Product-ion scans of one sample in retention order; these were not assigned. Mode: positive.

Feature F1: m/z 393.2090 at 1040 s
150.990:5 211.140:8 267.086:7 275.166:5 285.088:8 297.884:5 309.151:7 311.171:7 313.202:6 327.157:9 329.179:21 345.246:7 347.186:15 393.209:100

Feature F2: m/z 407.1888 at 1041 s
130.083:14 207.124:15 211.124:14 211.146:22 216.154:19 235.124:14 285.086:15 314.354:15 328.339:16 340.179:15 349.185:24 377.243:17 403.127:15 407.188:100

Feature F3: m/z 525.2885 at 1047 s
110.069:10 155.097:6 172.096:7 254.125:6 260.938:6 295.777:7 317.693:7 340.942:6 355.234:7 377.729:6 405.488:6 452.429:6 491.882:6 525.287:100

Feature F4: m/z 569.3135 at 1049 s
86.097:10 148.117:13 156.091:10 172.093:10 295.135:11 323.137:11 326.066:11 425.249:10 442.360:10 473.778:11 479.472:12 525.995:10 563.741:10 569.316:100

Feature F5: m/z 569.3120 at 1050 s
139.085:11 197.120:11 240.981:11 272.170:11 281.960:13 324.987:12 354.924:11 363.225:13 379.977:11 414.339:11 423.203:12 488.230:11 490.658:13 569.311:100

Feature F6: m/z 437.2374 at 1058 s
129.099:12 172.096:15 195.080:8 218.132:9 229.055:8 284.946:8 292.142:8 303.125:10 331.206:12 339.206:8 363.175:11 365.092:13 415.818:10 437.236:100

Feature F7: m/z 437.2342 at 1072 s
167.002:13 172.098:11 199.065:11 203.101:14 234.965:11 237.124:11 240.155:11 244.067:11 252.951:12 258.111:11 327.044:11 355.943:12 391.227:11 437.236:100

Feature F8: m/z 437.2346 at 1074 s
110.071:16 130.983:12 149.924:11 154.941:11 169.104:11 236.133:11 254.096:11 286.905:11 301.079:11 310.909:11 367.690:11 400.656:11 416.186:11 437.234:100

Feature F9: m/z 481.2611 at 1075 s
109.932:9 129.065:8 159.088:9 172.097:9 174.907:8 253.165:10 254.100:11 307.142:8 319.204:8 329.038:8 336.216:8 359.073:8 465.173:8 481.261:100

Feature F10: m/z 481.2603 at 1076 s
158.076:12 189.033:11 197.128:14 224.993:11 240.142:11 243.111:13 247.088:12 283.139:12 300.972:12 303.045:12 362.816:13 422.205:13 437.141:12 481.260:100

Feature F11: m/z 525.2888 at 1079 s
164.927:10 172.095:19 173.009:10 183.144:11 232.930:11 245.133:11 254.112:11 273.187:11 299.065:10 346.022:11 364.169:10 364.199:10 435.040:11 525.287:100

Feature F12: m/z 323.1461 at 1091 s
52.045:9 113.060:7 137.099:7 157.098:7 160.991:7 179.104:7 194.159:7 246.009:10 251.124:21 253.083:8 260.110:8 287.147:8 321.042:7 323.147:100

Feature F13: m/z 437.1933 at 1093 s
172.099:17 174.933:13 197.133:9 218.989:10 225.097:10 264.928:9 280.953:9 285.130:12 293.169:9 305.965:9 314.145:10 330.384:9 435.188:10 437.195:100

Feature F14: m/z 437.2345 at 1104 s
169.881:9 172.093:19 182.904:9 248.115:8 267.146:10 286.831:9 321.150:8 345.275:10 360.419:10 379.330:9 395.041:9 403.825:17 406.446:11 437.234:100

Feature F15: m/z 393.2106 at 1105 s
141.064:15 150.102:13 152.073:14 159.088:14 161.019:15 167.081:19 167.107:14 179.160:16 199.031:15 254.128:17 331.176:15 337.137:15 391.191:13 393.209:100

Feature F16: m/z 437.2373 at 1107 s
130.083:7 149.030:7 170.093:7 172.032:9 179.030:8 199.022:8 222.006:7 225.109:9 234.075:7 254.093:9 295.192:8 376.046:8 435.260:8 437.235:100

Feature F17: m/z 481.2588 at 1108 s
140.074:11 168.082:10 172.099:12 202.043:9 220.938:9 254.096:9 299.673:9 354.073:9 360.295:9 361.322:10 390.338:9 458.968:10 471.751:9 481.261:100

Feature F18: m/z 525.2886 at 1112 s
111.081:7 120.991:8 186.123:10 218.105:10 249.109:7 253.880:10 255.098:7 268.825:7 269.210:7 284.992:8 301.140:11 302.145:7 443.418:7 525.286:100

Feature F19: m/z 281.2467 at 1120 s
55.941:8 109.105:12 113.966:9 121.029:16 124.089:11 124.151:9 135.105:8 137.133:9 149.024:100 150.025:29 165.070:9 191.174:9 222.086:8 279.090:10

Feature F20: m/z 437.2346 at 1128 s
98.987:10 102.099:6 108.071:8 109.100:16 172.095:6 172.113:7 173.168:7 187.144:6 201.162:7 214.247:6 268.118:7 299.226:6 322.868:6 437.235:100

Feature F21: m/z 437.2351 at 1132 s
141.111:7 161.133:8 164.068:7 184.882:9 191.143:7 213.163:7 227.112:7 233.185:7 247.220:7 318.309:7 375.349:7 435.223:8 435.292:7 437.235:100

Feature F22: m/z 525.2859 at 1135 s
106.063:8 107.963:8 158.101:8 159.088:11 172.095:12 190.899:10 191.146:8 301.144:8 357.235:8 522.585:10 523.273:8 523.381:8 523.603:8 525.286:100

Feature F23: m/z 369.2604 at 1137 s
109.098:7 145.103:6 159.083:6 163.147:6 165.806:7 184.888:13 199.963:7 224.823:7 261.195:7 287.272:8 324.323:6 326.349:7 345.205:6 369.259:100

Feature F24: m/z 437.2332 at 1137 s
184.888:21 186.894:9 191.042:9 199.185:11 200.011:9 212.056:10 213.105:11 229.150:10 325.198:9 355.792:10 371.327:9 389.262:10 435.316:9 437.233:100

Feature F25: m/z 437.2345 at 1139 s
109.100:8 123.117:8 135.052:9 139.122:9 145.101:10 149.023:8 175.849:8 189.172:8 209.082:8 244.769:13 301.130:9 377.230:9 381.042:9 437.234:100

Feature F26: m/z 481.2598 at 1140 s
123.841:8 149.156:8 151.080:7 184.888:7 193.191:7 213.147:9 309.875:8 335.094:8 343.247:8 357.233:8 389.336:9 437.223:7 479.233:8 481.259:100

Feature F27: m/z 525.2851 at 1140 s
148.051:7 184.890:12 215.147:7 218.901:7 246.969:7 252.876:12 254.104:13 346.787:7 359.110:8 515.461:9 522.587:8 523.262:8 523.571:8 525.286:100

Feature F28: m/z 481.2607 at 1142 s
106.024:6 109.067:6 131.087:6 150.027:5 184.885:12 185.887:6 189.055:6 252.088:5 261.227:6 261.278:6 289.117:6 299.161:6 343.207:7 481.259:100

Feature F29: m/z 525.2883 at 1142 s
135.003:9 163.152:8 184.887:17 213.163:9 284.838:9 312.312:12 346.785:13 367.255:10 447.407:9 480.939:10 496.836:9 523.270:15 523.603:11 525.287:100

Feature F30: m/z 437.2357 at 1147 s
137.025:9 149.021:12 155.139:7 167.076:6 184.888:21 242.283:8 248.174:7 301.214:7 317.274:6 320.213:8 347.784:7 374.340:6 435.334:7 437.234:100

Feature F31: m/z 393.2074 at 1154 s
118.964:10 149.044:10 164.929:10 170.996:11 173.035:11 184.889:20 186.125:11 186.882:9 198.991:10 275.125:8 319.132:9 345.183:8 391.249:8 393.209:100

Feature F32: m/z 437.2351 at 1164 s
117.960:7 140.981:8 157.018:8 167.119:7 169.047:7 182.130:9 183.020:10 184.887:18 190.893:9 206.012:7 213.938:7 231.963:7 284.874:7 437.233:100

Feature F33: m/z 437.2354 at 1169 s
149.023:9 172.100:12 180.183:9 184.891:16 221.083:9 238.094:9 242.866:11 276.790:8 310.092:9 312.808:9 314.163:10 337.215:8 379.817:9 437.237:100

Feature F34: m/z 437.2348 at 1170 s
130.085:8 137.132:8 140.957:8 173.098:8 174.996:8 232.009:9 243.148:8 252.873:11 314.170:8 339.819:8 375.194:9 384.738:8 391.359:8 437.235:100

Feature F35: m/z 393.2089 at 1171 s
91.934:11 114.972:10 157.101:11 159.006:11 181.086:10 308.205:11 309.802:10 313.170:17 331.219:10 346.158:10 347.135:12 390.255:10 391.211:23 393.209:100

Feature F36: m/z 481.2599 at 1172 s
124.965:6 172.095:13 179.069:6 186.112:11 249.142:6 254.115:6 268.796:6 280.799:6 291.298:6 354.290:6 435.903:6 442.242:6 458.857:6 481.258:100

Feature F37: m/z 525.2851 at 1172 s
111.117:9 184.884:8 267.084:7 301.055:7 301.139:8 304.812:7 319.896:7 330.948:7 337.025:9 353.703:8 362.812:7 445.958:7 454.075:10 525.287:100

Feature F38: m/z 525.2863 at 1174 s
112.072:5 184.888:10 188.984:6 197.128:11 212.096:5 252.075:6 256.242:5 322.790:6 339.013:5 355.721:5 446.811:6 479.950:6 481.275:5 525.284:100

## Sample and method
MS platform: maXis
Study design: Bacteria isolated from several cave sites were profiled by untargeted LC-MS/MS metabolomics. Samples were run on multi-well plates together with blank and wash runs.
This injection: run type: blank
Data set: Cave Bacteria Metabolic Profiling
